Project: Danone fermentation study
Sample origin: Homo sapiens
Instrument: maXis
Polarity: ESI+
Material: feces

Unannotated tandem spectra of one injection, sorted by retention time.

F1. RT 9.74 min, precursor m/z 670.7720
strong (>30%): 648.108 648.445 648.772
medium (5-30%): 90.977 226.950 362.927 647.431 647.774 648.684 649.117 649.445 667.106 667.467
weak (<5%): 87.045 148.167 200.918 229.153 265.960 311.293 366.963 371.241 411.062 414.303 430.920 499.892 502.985 503.162 608.982 647.693 648.206 651.774 667.773

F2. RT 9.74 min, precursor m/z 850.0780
strong (>30%): 850.081
medium (5-30%): 87.041 90.976 158.963 162.997 184.888 226.950 229.080 243.943 294.951 362.932 408.764 451.075 463.921 472.917 516.340 544.361 556.569 573.995 630.461 636.962 784.218 797.552 802.816 805.523 821.554 826.578 827.062 827.576 841.010 846.589 846.792 846.916 847.093 847.594 847.826

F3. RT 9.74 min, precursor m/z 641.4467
strong (>30%): 158.966 226.947 380.255 447.299 638.086 638.430 638.768 639.097
medium (5-30%): 81.031 90.980 99.079 117.089 157.105 157.128 200.954 227.955 247.155 247.830 248.166 267.152 267.172 273.186 283.265 293.185 302.206 305.878 380.742 387.232 438.287 439.290 467.337 495.332 496.334 505.332 510.881 639.415

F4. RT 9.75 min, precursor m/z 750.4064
strong (>30%): 709.380 710.385 711.385
medium (5-30%): 226.946 387.211 693.352 694.351 712.384 747.491 750.412
weak (<5%): 158.963 184.888 252.872 271.081 317.038 333.063 337.098 345.140 362.925 430.909 447.139 447.902 487.181 515.893 631.432 648.449 648.774 695.354 696.350 697.756 709.230 711.294 712.286 713.383 714.420 714.809

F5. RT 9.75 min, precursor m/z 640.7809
strong (>30%): 117.091 248.164 267.177 380.243 438.287 563.382 638.093 638.432 638.755 639.095
medium (5-30%): 81.032 87.045 157.121 200.126 244.168 247.823 286.862 301.171 302.183 302.210 305.876 308.887 313.199 337.105 350.221 380.757 389.249 389.281 409.272 458.805 469.913 503.973 621.415 637.424 638.371 638.811

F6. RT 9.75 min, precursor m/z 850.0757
strong (>30%): 850.081
medium (5-30%): 158.968 216.923 226.950 243.944 268.971 362.934 420.883 826.566 826.589 827.068 827.130 846.887 847.119 847.250
weak (<5%): 90.975 200.955 225.107 227.962 287.184 312.186 371.169 430.911 446.889 447.920 464.960 512.932 531.346 648.123 747.485 805.546 815.044 816.041 827.566 832.374 847.604

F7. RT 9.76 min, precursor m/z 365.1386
strong (>30%): 365.136
medium (5-30%): 90.976 158.963 226.952
weak (<5%): 91.978 157.144 159.971 163.000 182.169 184.890 193.089 220.916 226.915 227.956 228.969 252.874 322.879 363.115 363.210 363.245

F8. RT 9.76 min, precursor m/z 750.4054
strong (>30%): 709.380 710.382 711.379
medium (5-30%): 226.953 693.349 712.386
weak (<5%): 81.029 174.953 191.151 243.931 315.055 317.039 331.144 337.083 387.209 487.178 488.063 489.170 521.216 548.903 614.880 653.315 694.344 695.351 696.345 701.475 708.937 709.149 711.821 713.379 724.809 725.174 747.487 747.714 748.159 750.401

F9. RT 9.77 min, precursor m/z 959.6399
strong (>30%): 959.640
medium (5-30%): 87.045 226.950 243.942 505.345 563.374 621.419 737.512 908.098 931.122 931.633 936.636 937.136 937.651 938.642 957.156 957.314 957.660
weak (<5%): 320.866 352.892 362.922 447.295 488.878 879.105 911.620 930.615 956.591 957.015 957.423 958.011

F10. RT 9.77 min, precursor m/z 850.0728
strong (>30%): 226.950 850.079
medium (5-30%): 797.572 805.524 826.573 827.078 827.573 846.609 847.098 847.375 847.595 848.109
weak (<5%): 198.132 227.087 243.947 294.937 320.861 362.920 460.788 468.133 487.333 494.159 588.327 714.008 757.523 777.043 783.496 797.516 809.154 811.031 814.516 816.548 828.079 845.263 846.909 847.921

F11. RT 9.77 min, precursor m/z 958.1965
strong (>30%): 216.920 226.952 621.417 936.642
medium (5-30%): 99.074 158.960 175.133 313.197 387.234 430.906 445.276 471.023 563.369 582.866 679.473 680.461 787.834 793.520 796.065 907.612 911.621 912.631 937.138 937.638 937.968 938.161 948.718 952.815

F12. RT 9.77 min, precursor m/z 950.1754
strong (>30%): 226.950 946.148
medium (5-30%): 101.095 117.083 157.133 158.963 197.112 200.126 200.949 216.914 233.177 243.940 244.159 302.209 331.225 331.726 332.227 360.774 362.932 389.245 447.893 472.945 505.334 545.362 566.879 608.872 621.421 679.453 737.491 795.552 815.023 904.304 945.649 946.643 947.133 947.670

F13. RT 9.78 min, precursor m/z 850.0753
strong (>30%): 850.074
medium (5-30%): 226.949 826.577 827.082 847.094 847.600
weak (<5%): 90.976 145.850 158.962 175.951 177.118 200.955 242.932 243.943 363.909 410.855 430.914 446.893 542.939 584.806 686.441 719.867 798.059 814.528 815.546 820.543 827.338 827.583 828.048 846.589 846.786 847.048 847.664 847.924 848.097 848.552

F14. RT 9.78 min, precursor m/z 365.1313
strong (>30%): 365.136
medium (5-30%): 90.977 158.964 226.951 363.244
weak (<5%): 86.000 132.986 159.970 161.013 162.996 179.071 184.889 227.955 228.888 228.953 228.980 230.976 243.095 251.113 252.882 294.999 323.163 349.319 361.067 363.169

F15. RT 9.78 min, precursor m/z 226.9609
strong (>30%): 90.976 158.964
weak (<5%): 81.032 160.966 169.081 178.159 184.206

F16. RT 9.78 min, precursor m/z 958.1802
strong (>30%): 158.967 226.951 737.515 936.634 937.135 937.651 958.191
medium (5-30%): 252.879 311.924 362.925 379.924 429.282 447.294 531.313 563.375 621.408 679.467 795.542 894.180 931.222 938.130 954.650

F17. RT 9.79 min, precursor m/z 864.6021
strong (>30%): 226.950 860.247 860.578 860.910 864.591
medium (5-30%): 158.965 225.888 226.858 231.065 243.940 252.878 320.867 321.938 352.898 362.935 380.268 394.942 420.890 422.969 446.877 472.329 556.851 557.788 561.129 566.899 582.973 695.611 792.036 806.446 842.244 842.591 859.734 861.263 861.529 861.578 861.896

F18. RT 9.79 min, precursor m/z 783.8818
strong (>30%): 783.876
medium (5-30%): 158.965 226.951 362.924 447.883 781.540 781.886
weak (<5%): 117.090 135.002 515.886 524.839 567.907 584.229 648.304 737.506 745.123 763.519 771.957 779.513 780.016 780.511 781.215 781.733 782.226

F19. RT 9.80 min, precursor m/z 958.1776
strong (>30%): 87.045 226.953 936.632 937.143 937.648 938.142 958.191
medium (5-30%): 90.977 163.006 226.922 362.925 364.925 371.244 417.249 505.345 621.434 661.426 677.452 679.464 737.502 824.830 852.784 863.824 866.007 872.586 887.034 895.439 907.365 908.113 911.644 913.638 930.626 955.198

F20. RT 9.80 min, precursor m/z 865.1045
strong (>30%): 226.952 865.105
medium (5-30%): 90.976 158.965 191.941 208.115 222.936 227.952 242.938 243.930 262.882 263.124 273.205 294.941 320.864 362.922 430.915 460.918 566.887 619.207 748.555 786.542 787.042 841.244 841.569 841.884 842.248 842.611 860.590 860.922 861.245 861.583 861.925 862.608 863.403 863.564

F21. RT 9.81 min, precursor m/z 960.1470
strong (>30%): 960.148
medium (5-30%): 226.952 937.141 957.163 957.664 958.185
weak (<5%): 87.046 175.138 216.923 294.940 447.910 563.377 621.416 624.856 724.806 760.850 907.607 930.620 931.109 936.656 937.639 938.988 939.672 949.669 953.174 954.325 956.619 958.089 958.517

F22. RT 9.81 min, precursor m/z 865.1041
strong (>30%): 226.951 861.249 865.108
medium (5-30%): 158.966 215.170 252.874 256.958 294.936 298.996 313.979 326.912 352.884 362.927 388.854 425.150 430.920 488.871 530.840 543.039 601.752 657.849 798.856 799.039 841.572 841.912 842.211 842.263 842.556 852.754 855.764 860.575 860.919 861.569 861.617 863.135 863.576

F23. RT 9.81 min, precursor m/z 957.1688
strong (>30%): 158.967 226.953 936.637 937.146 937.640 938.139 957.181
medium (5-30%): 87.043 216.919 255.155 336.924 362.931 389.780 456.856 505.331 545.369 622.429 651.875 679.459 737.507 795.554 853.586 907.626 908.613 909.133 911.626 953.126 953.632 955.610

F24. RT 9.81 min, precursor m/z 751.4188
strong (>30%): 709.382 710.385 711.382
medium (5-30%): 226.951 227.950 331.138 379.911 693.349 694.349 712.378 748.475
weak (<5%): 158.964 269.097 271.079 317.039 362.920 363.147 385.229 444.870 447.906 472.157 487.186 489.192 616.455 648.441 695.349 709.236 709.280 714.390 725.161 726.172 747.491 748.423 749.014 749.507 749.576

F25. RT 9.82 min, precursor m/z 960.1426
strong (>30%): 960.144
medium (5-30%): 936.639 937.141 957.169 957.658
weak (<5%): 87.043 203.132 216.922 226.952 430.914 515.888 563.383 634.886 679.479 794.544 895.563 907.607 908.130 908.617 911.597 913.646 919.625 937.646 937.993 938.139 938.667 957.066 957.320 957.572 957.848 958.183 958.331 958.518

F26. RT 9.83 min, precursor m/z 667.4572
strong (>30%): 158.963 226.951 362.924 648.109 648.439 648.772 667.461
medium (5-30%): 81.032 90.973 200.953 229.142 294.936 311.298 312.185 341.196 363.920 430.910 431.927 466.839 574.057 632.836 643.430 647.769 648.031 648.342 649.127 665.097

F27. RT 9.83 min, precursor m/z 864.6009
strong (>30%): 226.953 864.601
medium (5-30%): 90.978 158.960 362.916 430.919 488.877 787.044 860.242 860.582 860.930 861.272 861.591 862.220
weak (<5%): 117.091 216.920 277.107 320.864 326.881 388.854 389.848 442.298 498.905 510.140 524.814 602.148 710.836 728.790 773.277 793.498 796.829 822.147 841.589 861.492 862.268 862.610

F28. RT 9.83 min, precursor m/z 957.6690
strong (>30%): 87.043 226.953 936.645 937.138 937.662 938.144 957.670
medium (5-30%): 175.035 200.117 218.922 362.932 371.245 389.248 679.458 777.532 853.608 899.305 907.609 908.111 908.617 913.646 914.133 938.641 949.686 953.664

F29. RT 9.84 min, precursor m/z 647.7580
strong (>30%): 647.760
medium (5-30%): 226.949 337.105
weak (<5%): 87.043 229.140 267.856 271.154 306.204 313.206 338.117 380.247 438.298 447.299 466.801 572.951 632.439 633.424

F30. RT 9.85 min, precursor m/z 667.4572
strong (>30%): 226.951 362.926 667.455
medium (5-30%): 90.977 158.964 163.000 430.910 646.935 647.429 647.758 648.114 648.442 648.785 664.475 665.448
weak (<5%): 117.094 216.966 399.759 498.890 525.218 648.038 648.592 664.652 665.154 665.362 665.406
